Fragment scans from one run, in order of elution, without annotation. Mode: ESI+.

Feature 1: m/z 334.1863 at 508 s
major [30-100%]: 317.2229, 316.1705, 97.0890. moderate [5-30%]: 299.1968, 171.2115, 167.1506, 115.0668, 169.1366, 274.1335, 157.0366, 99.1280, 306.2469, 123.1314, 215.1303.

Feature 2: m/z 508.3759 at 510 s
major [30-100%]: 104.0851, 490.3807. moderate [5-30%]: 489.4211, 491.3247, 449.2999, 184.0414, 448.4347, 431.2825. minor [0-5%]: 419.1940.

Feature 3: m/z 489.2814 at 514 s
major [30-100%]: 471.4170. moderate [5-30%]: 480.8304, 472.2944, 470.6709, 453.3444, 429.3473, 445.2425, 431.3198, 443.3889, 359.3501, 401.2425, 377.2375, 415.2993, 389.3247.

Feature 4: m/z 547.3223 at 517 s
major [30-100%]: 529.4915, 433.3582. moderate [5-30%]: 530.3663, 511.4033, 487.3999, 528.6660, 415.3309, 417.3300, 459.2475, 512.3499. minor [0-5%]: 489.3488.

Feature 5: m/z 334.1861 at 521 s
major [30-100%]: 317.2346, 316.2331, 113.1127. moderate [5-30%]: 171.1003, 115.1034, 101.1190, 169.1532, 157.1384, 123.1114, 204.2006, 299.2349, 131.1464, 274.1930, 167.1440.

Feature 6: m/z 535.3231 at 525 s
major [30-100%]: 517.3938, 477.1106, 475.2892. moderate [5-30%]: 518.3805, 526.9015, 417.7291, 405.2532, 499.4567, 516.3527, 447.2080, 475.9915, 421.2260, 435.2694, 461.3735.

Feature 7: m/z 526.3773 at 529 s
major [30-100%]: 508.4108, 184.0821, 185.0424. moderate [5-30%]: 507.4344, 186.0463, 509.3824. minor [0-5%]: 506.4667.

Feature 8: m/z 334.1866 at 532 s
major [30-100%]: 317.1853, 316.2084, 97.0841. moderate [5-30%]: 115.0662, 99.1320, 101.1068, 169.1177, 299.2856, 167.1027, 157.0774, 149.1859, 215.2235, 109.0887, 139.1428.

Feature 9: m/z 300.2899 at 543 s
major [30-100%]: 283.2745, 300.2938.

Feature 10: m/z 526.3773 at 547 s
major [30-100%]: 507.4633. moderate [5-30%]: 508.3773, 184.1001, 185.0859.

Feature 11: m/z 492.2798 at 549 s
major [30-100%]: 474.3989, 475.2722, 473.4377. moderate [5-30%]: 362.2936, 483.6665, 432.2534, 457.3067, 123.1256, 456.0563, 157.0634, 404.3893, 248.1316, 414.9972, 113.1435.

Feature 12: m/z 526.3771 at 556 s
major [30-100%]: 508.3889. moderate [5-30%]: 507.4428, 184.0661, 185.0419, 526.3818, 186.0584.

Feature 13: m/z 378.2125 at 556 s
major [30-100%]: 360.2837, 361.2288, 99.0308, 113.1395, 97.0998, 101.0501, 248.2522, 123.1465, 141.1541, 157.1014. moderate [5-30%]: 343.3550, 139.0607, 318.3049, 290.3406.

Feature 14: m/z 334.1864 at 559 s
major [30-100%]: 317.2533, 316.2292, 169.1722. moderate [5-30%]: 215.2038, 113.0477, 157.1627, 149.0513, 167.1612, 171.1817, 115.1350, 109.1356, 274.3276, 299.1722, 131.1234.

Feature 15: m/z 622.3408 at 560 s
major [30-100%]: 104.1070, 562.3184, 506.2919, 622.3389. moderate [5-30%]: 184.0736, 503.2458, 477.2288, 459.2188, 447.2200. minor [0-5%]: 97.0648, 296.0585.

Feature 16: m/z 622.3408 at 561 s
major [30-100%]: 604.5027, 562.3908, 605.4388. moderate [5-30%]: 613.2677, 603.5579, 492.3896, 614.0147, 563.2756, 561.6974, 481.5596, 587.5000, 503.4239, 545.3366, 564.4326.

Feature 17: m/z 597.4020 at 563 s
major [30-100%]: 219.1551. moderate [5-30%]: 580.3690, 579.4975, 524.2993.

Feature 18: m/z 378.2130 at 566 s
major [30-100%]: 360.2484, 361.2767, 99.0835, 97.0558, 248.2130, 115.0646, 157.1052, 113.1082, 141.1088. moderate [5-30%]: 343.1669, 123.0516, 318.1948, 111.0593, 101.0856.

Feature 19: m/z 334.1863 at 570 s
major [30-100%]: 317.1577, 316.2480. moderate [5-30%]: 169.1634, 97.1187, 115.1389, 100.9994, 215.1210, 99.0928, 171.1437, 299.2132, 113.0835, 109.1179, 157.1245, 149.1305.

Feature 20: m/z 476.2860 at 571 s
major [30-100%]: 459.3367, 460.2562. moderate [5-30%]: 441.3798, 417.3111, 458.4751, 301.2594, 419.0793, 347.2471, 431.3397, 375.3550, 377.3781, 363.1753. minor [0-5%]: 433.3022, 389.3419.

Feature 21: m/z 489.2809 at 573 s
major [30-100%]: 471.4525, 480.8926, 472.3209. moderate [5-30%]: 429.1782, 470.6998, 445.4407, 401.3672, 431.3801, 453.3247, 359.3320, 389.1245, 443.5351, 454.3232, 391.4589.

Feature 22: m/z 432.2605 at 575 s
major [30-100%]: 415.3567, 416.3168. moderate [5-30%]: 373.1802, 397.4495, 387.3112, 389.3148, 375.3529, 321.0878, 414.4953, 345.2883, 303.1971, 323.0364. minor [0-5%]: 398.2473, 319.2084.

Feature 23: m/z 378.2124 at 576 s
major [30-100%]: 360.2677, 361.1860, 99.0197, 157.0681, 248.1648, 141.0614, 97.0865, 113.0804, 343.2950, 115.1526, 111.0790. moderate [5-30%]: 142.0624, 318.1990, 342.1687.

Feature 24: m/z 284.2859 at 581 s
major [30-100%]: 266.2398, 267.2475, 249.2718, 248.2501. moderate [5-30%]: 247.2518. minor [0-5%]: 192.2141, 199.1486, 213.2418.

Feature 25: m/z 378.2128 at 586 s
major [30-100%]: 361.2070, 360.1442, 99.0757, 115.1067, 157.1389, 343.2032, 97.0882. moderate [5-30%]: 113.1377, 141.1401, 248.2201, 318.2695, 101.1230, 155.2027, 123.1574.

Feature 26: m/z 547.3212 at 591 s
major [30-100%]: 547.3201, 529.3807. moderate [5-30%]: 530.3254, 487.2313, 528.4811, 489.2574, 417.2065, 459.3415, 511.2815, 512.2901. minor [0-5%]: 503.3395, 538.6735, 501.4120, 447.2422.

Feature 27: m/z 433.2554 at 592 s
major [30-100%]: 415.4141, 416.2869. moderate [5-30%]: 373.1992, 397.3645, 387.4551, 375.3361, 283.2855, 320.7979, 303.3704, 345.3151, 398.3173. minor [0-5%]: 323.0863, 405.4091, 414.3912.

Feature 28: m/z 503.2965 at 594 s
major [30-100%]: 485.4545, 467.4071. moderate [5-30%]: 486.3925, 443.3424, 415.2336, 445.3842, 327.2133. minor [0-5%]: 373.2837, 457.5467, 361.4245.

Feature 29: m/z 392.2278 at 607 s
major [30-100%]: 375.1692, 374.2788, 357.2280. moderate [5-30%]: 113.0257, 149.1029, 280.2045, 157.0940, 356.1892, 262.2006, 111.0439, 123.1382, 332.2312, 373.2883, 150.1534.

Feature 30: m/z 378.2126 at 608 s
major [30-100%]: 360.2337, 361.2473, 99.0117. moderate [5-30%]: 115.1264, 97.1359, 342.9204, 157.0268, 123.0463, 101.1162, 141.1555, 113.1102, 248.2007, 111.0272, 318.1557.

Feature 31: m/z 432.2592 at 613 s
major [30-100%]: 415.2945, 416.2176. moderate [5-30%]: 397.3478, 373.1472, 387.3729, 375.2323, 321.0001, 323.0085, 275.1892, 405.3681. minor [0-5%]: 345.2641, 333.1851, 398.2815.

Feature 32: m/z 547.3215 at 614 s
major [30-100%]: 529.4353, 530.3810. moderate [5-30%]: 528.7333, 487.2733, 417.2236, 489.3322, 511.4787, 512.2317, 459.2710, 501.4684, 503.3213, 403.2784, 433.3157, 505.3685.

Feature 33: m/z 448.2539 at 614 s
major [30-100%]: 431.2184, 430.3603, 318.2767. moderate [5-30%]: 294.3346, 169.0636, 413.2882, 99.0395, 115.1180, 141.0614, 290.1630, 429.3896, 113.1153, 371.2503, 157.0458.

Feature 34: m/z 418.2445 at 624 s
major [30-100%]: 401.3292. moderate [5-30%]: 402.3065, 359.1623, 363.2125, 331.2577, 383.2289, 384.2600, 361.1846, 373.2513, 400.6949, 321.2057, 391.3709, 275.0810, 377.3530.

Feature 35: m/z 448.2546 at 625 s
major [30-100%]: 431.2398, 430.3993, 318.2405. moderate [5-30%]: 413.2305, 169.0544, 141.1351, 99.0654, 290.1800, 429.5222, 157.0790, 126.0485, 109.0689, 115.0342, 97.1082.

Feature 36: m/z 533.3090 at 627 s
major [30-100%]: 515.4713, 497.4577, 524.8940. moderate [5-30%]: 473.1910, 403.2891, 516.3878, 514.6270, 475.0809, 498.2856, 487.5171, 445.3244, 459.2982, 431.4793, 419.2271.

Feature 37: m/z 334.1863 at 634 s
major [30-100%]: 317.1725, 316.2295. moderate [5-30%]: 97.0532, 171.2173, 115.1460, 101.0679, 169.1590, 157.1427, 109.0623, 215.1407, 167.1613, 299.3678, 99.0425, 111.0825.

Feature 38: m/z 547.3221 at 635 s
major [30-100%]: 529.5323, 530.3564, 528.6808. moderate [5-30%]: 487.3397, 417.2730, 489.3892, 512.3482, 511.4858, 459.4389, 471.3381, 374.9225, 503.4414, 501.5154, 403.2647.

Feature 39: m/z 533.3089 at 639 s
major [30-100%]: 515.4301, 497.4451. moderate [5-30%]: 524.9280, 516.2577, 473.1285, 403.0877, 487.3038, 498.3289, 514.6009, 475.1921, 479.5037, 431.3604, 445.3654. minor [0-5%]: 489.2502.

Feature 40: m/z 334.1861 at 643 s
major [30-100%]: 317.2343, 316.1949. moderate [5-30%]: 169.1385, 170.9872, 99.0534, 101.1406, 113.0502, 123.1554, 299.2464, 167.0559, 149.0417, 111.0476, 274.2329, 115.1514.

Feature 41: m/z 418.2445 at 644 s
major [30-100%]: 401.3266, 402.2832. moderate [5-30%]: 363.2247, 361.2893, 359.1725, 383.3168, 275.0974, 400.7191, 373.2832, 123.0999, 293.2382, 375.0174, 331.2922, 195.1686.

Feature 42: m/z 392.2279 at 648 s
major [30-100%]: 375.1924, 374.2690, 149.0947, 280.2121, 357.2152. moderate [5-30%]: 113.0762, 279.2003, 157.0869, 99.1067, 150.1666, 97.0569, 356.2883, 334.2991, 332.2588.

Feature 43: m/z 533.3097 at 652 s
major [30-100%]: 515.5133, 497.5248, 524.8607. moderate [5-30%]: 516.3437, 473.2429, 403.2802, 475.2665, 514.8177, 445.2767, 459.3839, 487.4997, 498.3936, 479.4766, 474.1498.

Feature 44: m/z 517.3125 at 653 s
major [30-100%]: 499.4836, 500.4430. moderate [5-30%]: 387.2902, 457.2441, 459.1740, 329.1981, 481.4592, 443.2297, 429.2863, 498.5135, 471.5131, 255.0966, 300.2768, 473.4207.

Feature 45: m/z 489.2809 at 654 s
major [30-100%]: 471.3575, 480.8167, 472.2506. moderate [5-30%]: 429.1807, 470.6747, 401.2559, 453.5450, 431.2613, 377.1262, 359.2630, 317.2238, 341.0243, 454.3527, 443.3635.

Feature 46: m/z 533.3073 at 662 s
major [30-100%]: 515.4845. moderate [5-30%]: 497.4745, 524.7710, 516.3394, 473.2723, 403.2122, 514.5551, 475.2424, 487.5000, 445.2728, 498.3430, 489.4265, 255.1771. minor [0-5%]: 479.5585.

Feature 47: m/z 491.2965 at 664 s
major [30-100%]: 474.4143, 475.2842, 362.2941, 432.3577. moderate [5-30%]: 457.3492, 123.1122, 157.0937, 483.8596, 113.1241, 456.2845, 439.2289, 141.0749, 447.3782, 415.2792.

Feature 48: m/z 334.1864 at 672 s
major [30-100%]: 317.1440, 316.2415, 101.1127, 169.1553. moderate [5-30%]: 299.3064, 171.1230, 113.1391, 115.0778, 149.0485, 123.1583, 274.2907, 167.0777, 215.1098, 99.1195.

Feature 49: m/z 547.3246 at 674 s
major [30-100%]: 529.4366, 530.3439. moderate [5-30%]: 487.0911, 417.2539, 528.4833, 489.3335, 459.3487, 511.4148, 512.3588, 295.2657, 471.2487, 473.3167, 359.2086, 435.2585.

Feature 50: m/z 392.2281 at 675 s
major [30-100%]: 149.0235, 150.0266. moderate [5-30%]: 167.0338, 99.0440, 123.0794, 185.1471, 168.1932, 110.1413, 149.1940. minor [0-5%]: 197.8241, 225.1703.

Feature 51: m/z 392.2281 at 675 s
major [30-100%]: 148.9973, 280.2088, 375.2053, 113.1198, 374.3040, 279.2065, 150.0686, 167.0221. moderate [5-30%]: 262.1960, 261.0862, 332.2650, 99.1225, 357.1376, 157.0855.

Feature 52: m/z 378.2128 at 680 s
major [30-100%]: 360.1937, 361.2559, 157.0922, 115.0261, 123.0145. moderate [5-30%]: 248.2270, 141.1277, 111.0474, 101.1175, 343.2214, 318.0764, 142.1534, 155.1317, 137.1648.

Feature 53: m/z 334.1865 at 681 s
major [30-100%]: 317.1656, 316.3320, 171.1476. moderate [5-30%]: 101.1266, 157.1776, 169.1237, 97.0476, 99.0955, 299.2728, 215.2328, 276.1234, 243.1981, 167.0842, 149.0946.

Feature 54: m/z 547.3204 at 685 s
major [30-100%]: 529.4628, 530.3599. moderate [5-30%]: 528.5867, 487.3645, 417.2885, 489.3513, 459.4133, 511.4282, 503.3479, 512.3177, 485.4420, 501.3862, 443.2585, 488.5183.

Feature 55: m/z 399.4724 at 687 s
major [30-100%]: 199.0732. moderate [5-30%]: 299.1625, 143.0104, 101.0959, 123.0418, 267.1201, 213.0552, 381.3154, 311.1478, 181.0839. minor [0-5%]: 209.0791, 98.9841, 195.0994.

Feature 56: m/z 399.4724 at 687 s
major [30-100%]: 299.1610. moderate [5-30%]: 199.0392, 381.2402, 358.4312. minor [0-5%]: 311.2676.

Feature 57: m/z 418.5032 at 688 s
major [30-100%]: 401.2350, 376.4424. moderate [5-30%]: 400.4389, 383.2927, 360.1534, 341.3233, 361.0905, 375.2925. minor [0-5%]: 345.2903, 373.3924, 111.1163, 402.3020.

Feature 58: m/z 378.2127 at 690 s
major [30-100%]: 360.2996, 361.2120, 99.0978, 157.0869, 115.1394, 141.1248, 113.0236, 248.1330, 343.1971, 101.1307. moderate [5-30%]: 95.1283, 318.2771, 111.0878, 342.0437.

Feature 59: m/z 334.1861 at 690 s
major [30-100%]: 317.1409, 316.2875, 113.1172. moderate [5-30%]: 101.1236, 171.1418, 97.1204, 274.2076, 99.0592, 169.0857, 157.1279, 215.1048, 115.0935, 123.0878, 111.0399.

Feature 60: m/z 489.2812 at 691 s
major [30-100%]: 471.3651, 472.2443, 377.0111, 480.7947, 317.1624. moderate [5-30%]: 429.1333, 401.2016, 431.2921, 470.4434, 454.2924, 335.1816, 415.3196, 359.1668, 375.1217.

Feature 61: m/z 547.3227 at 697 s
major [30-100%]: 529.4267, 530.3245. moderate [5-30%]: 487.3583, 528.5124, 417.2169, 489.1779, 459.3527, 512.3355, 503.2442, 538.6542, 473.2767, 534.6172, 303.1734, 471.3909.

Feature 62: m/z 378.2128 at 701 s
major [30-100%]: 360.2205, 361.1939, 157.1670, 99.1032, 113.0315, 97.0741, 115.1426, 141.1480, 318.2393. moderate [5-30%]: 248.2081, 101.1401, 111.1343, 343.2513, 231.1631.

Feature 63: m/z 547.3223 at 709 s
major [30-100%]: 529.4856, 530.3558, 487.2381. moderate [5-30%]: 417.2524, 489.1827, 528.6559, 512.4301, 459.4018, 503.3929, 538.5037, 415.4070, 123.0869, 473.3249, 433.4907.

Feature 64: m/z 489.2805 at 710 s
major [30-100%]: 335.1166, 317.1062. moderate [5-30%]: 204.9808, 222.9911, 377.1266, 471.4171, 265.0036, 353.1317, 133.0852. minor [0-5%]: 291.1270, 297.1279, 466.7023.

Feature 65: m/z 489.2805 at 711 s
major [30-100%]: 471.3720, 377.0474, 317.0910, 480.7188, 472.2717. moderate [5-30%]: 429.2509, 431.2347, 470.4834, 401.2544, 359.1912, 335.1070, 453.3436, 443.3768, 454.2185.

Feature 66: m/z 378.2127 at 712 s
major [30-100%]: 360.2443, 361.3300, 99.0676, 97.0439, 113.0762. moderate [5-30%]: 157.1179, 115.1533, 101.0590, 123.1421, 248.2212, 318.2384, 343.2899, 142.1303, 171.1879.

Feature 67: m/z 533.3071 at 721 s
major [30-100%]: 515.4137, 524.8559, 516.2669. moderate [5-30%]: 473.3533, 403.2275, 497.6032, 475.3864, 514.5704, 445.2800, 474.7812, 459.3062, 329.2185, 498.4583, 496.7866.

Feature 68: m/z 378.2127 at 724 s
major [30-100%]: 360.1964, 361.1630, 115.0820, 97.1312, 113.0763, 99.0380, 123.1203, 248.0912. moderate [5-30%]: 318.1306, 157.0739, 141.0325, 100.9837, 95.0912, 109.0444.

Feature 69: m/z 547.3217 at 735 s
major [30-100%]: 529.4246, 530.2812. moderate [5-30%]: 417.1669, 528.5176, 489.3009, 487.3435, 512.4763, 503.3257, 459.1390, 501.4934, 447.3808, 295.2566, 399.3601, 511.5945.

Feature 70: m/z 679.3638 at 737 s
major [30-100%]: 661.4594, 445.2608, 619.5771, 662.6040, 591.6670. moderate [5-30%]: 470.3508, 351.3146, 549.4897, 435.1343, 547.4417, 367.2146, 509.5271, 605.6000, 383.1806.

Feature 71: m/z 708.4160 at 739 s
major [30-100%]: 621.4402, 690.4879, 691.4631. moderate [5-30%]: 672.1956, 648.4348, 504.8321, 378.2763, 278.1622, 678.6274, 655.4515, 491.2986, 380.1946, 575.4415, 462.0539.

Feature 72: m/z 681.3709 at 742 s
major [30-100%]: 622.3365, 621.3585, 663.3484. moderate [5-30%]: 551.3799, 500.7051, 672.6637, 437.3691, 607.3676, 453.3402, 419.2499, 501.5822, 593.5671, 407.3507, 395.2741.

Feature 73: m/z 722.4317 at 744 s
major [30-100%]: 705.5609, 704.6717. moderate [5-30%]: 662.5913, 621.4388, 592.5105, 664.5508, 703.8385, 591.1239, 622.5064, 534.3860, 663.5919, 687.5175, 686.8253, 549.4312.

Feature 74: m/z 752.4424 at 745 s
major [30-100%]: 734.4531, 735.5067, 717.4877, 694.3680, 622.4149, 692.2664, 621.1984, 271.1658, 237.1729, 592.4832, 652.3786, 678.4663, 606.3985. moderate [5-30%]: 436.2524.

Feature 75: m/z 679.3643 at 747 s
major [30-100%]: 661.5175, 549.2141, 619.3291, 662.5439, 591.6860, 309.1505, 393.1865, 327.2871, 408.1869. moderate [5-30%]: 347.2280, 411.2388, 577.1866, 636.3395, 323.3718.

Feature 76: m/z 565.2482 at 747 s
major [30-100%]: 509.1794. moderate [5-30%]: 335.1898, 271.1959, 453.0664. minor [0-5%]: 279.1338, 241.1840.

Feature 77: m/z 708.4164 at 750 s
major [30-100%]: 690.6933, 691.6624, 689.9901, 648.4475, 578.5109. moderate [5-30%]: 673.5873, 672.5489, 647.7565, 577.5920, 520.4488, 649.2635, 434.4064, 596.7474, 631.2171.

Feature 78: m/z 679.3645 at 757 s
major [30-100%]: 661.4100, 662.5102, 549.3596, 619.4106. moderate [5-30%]: 621.3250, 635.2187, 491.3945, 433.2552, 591.5048, 405.1844, 633.4744, 449.1554, 575.5031, 435.2669.

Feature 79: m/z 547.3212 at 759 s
major [30-100%]: 529.4824, 530.3153, 528.8157. moderate [5-30%]: 417.1329, 489.2953, 487.3159, 512.3048, 459.3066, 511.5056, 503.2552, 501.3516, 538.1594, 473.2080, 303.1194.

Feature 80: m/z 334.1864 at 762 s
major [30-100%]: 317.1762, 316.2592, 97.0965, 171.1013. moderate [5-30%]: 101.0757, 115.1220, 299.1661, 99.1276, 169.1233, 274.2331, 215.1084, 109.0245, 155.1819, 298.3119.

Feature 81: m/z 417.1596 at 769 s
major [30-100%]: 361.1363, 335.1772. moderate [5-30%]: 279.1446, 305.0881, 215.0898, 229.0545, 223.0695, 399.2379, 147.0580. minor [0-5%]: 387.1814, 165.0672.

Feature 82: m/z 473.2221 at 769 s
major [30-100%]: 473.2224, 417.1599. moderate [5-30%]: 361.0976, 361.1929, 147.0211, 417.2234, 165.0316. minor [0-5%]: 229.0039, 117.0104, 305.0345, 210.9925.

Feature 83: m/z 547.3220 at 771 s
major [30-100%]: 529.4922, 530.3441. moderate [5-30%]: 528.6694, 487.3035, 489.3565, 417.3402, 459.2475, 512.3442, 501.3784, 511.2680, 538.4496, 471.3543, 343.2713, 265.2900.

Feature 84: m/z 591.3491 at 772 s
major [30-100%]: 573.4527, 574.3183, 531.3531, 461.2036. moderate [5-30%]: 533.2680, 503.3519, 572.7137, 515.3143, 363.1067, 545.3868, 491.2672, 582.3896, 555.3548, 547.3624.

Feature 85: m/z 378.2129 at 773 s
major [30-100%]: 360.2902, 99.0691, 361.2667, 115.0743, 97.1139, 157.1738, 248.2095. moderate [5-30%]: 141.1368, 111.0862, 318.1651, 113.1477, 343.2655, 153.1980, 101.1153.

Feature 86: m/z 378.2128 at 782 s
major [30-100%]: 360.3096, 361.2901, 141.1434, 248.1327, 157.1465, 113.0685, 99.0147, 115.1423, 97.0712. moderate [5-30%]: 123.0884, 101.0409, 343.1828, 171.2063, 342.1330.

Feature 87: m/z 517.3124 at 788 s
major [30-100%]: 499.4131, 500.3163, 457.3035. moderate [5-30%]: 429.3176, 459.2529, 387.2043, 482.3864, 481.2784, 255.2069, 385.2700, 329.2856, 441.3707, 327.3062, 443.3988.

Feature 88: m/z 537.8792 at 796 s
major [30-100%]: 419.8241, 478.9471, 477.7534. moderate [5-30%]: 519.3720, 520.3339, 521.3249, 407.2351, 449.2897, 362.0063. minor [0-5%]: 309.2078, 423.2616, 293.2488, 351.1674.

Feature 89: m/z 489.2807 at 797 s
major [30-100%]: 471.3612, 480.7609, 472.2812, 377.1228. moderate [5-30%]: 429.2761, 317.0577, 470.7130, 359.2448, 401.2001, 454.3725, 430.8918, 283.1554, 335.2222, 481.4401.

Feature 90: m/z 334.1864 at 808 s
major [30-100%]: 317.2071, 316.2288, 169.0506. moderate [5-30%]: 171.1535, 97.0767, 113.1175, 157.0525, 115.0562, 111.1463, 299.1902, 149.1767, 99.0733, 204.1822, 167.1668.

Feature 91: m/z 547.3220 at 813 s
major [30-100%]: 529.4410, 530.3630, 417.2714. moderate [5-30%]: 487.1801, 528.6889, 489.3985, 512.3500, 459.3000, 503.2667, 538.2333, 511.4408, 403.1720, 305.2451, 343.0985.

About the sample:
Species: Homo sapiens
MS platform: LTQ Velos ETD
Study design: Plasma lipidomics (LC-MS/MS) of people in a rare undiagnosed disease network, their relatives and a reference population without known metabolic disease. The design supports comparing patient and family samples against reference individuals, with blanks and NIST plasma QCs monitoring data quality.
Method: LC-MS/MS lipidomics positive mode
Clinical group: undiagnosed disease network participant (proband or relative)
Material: blood plasma
Title: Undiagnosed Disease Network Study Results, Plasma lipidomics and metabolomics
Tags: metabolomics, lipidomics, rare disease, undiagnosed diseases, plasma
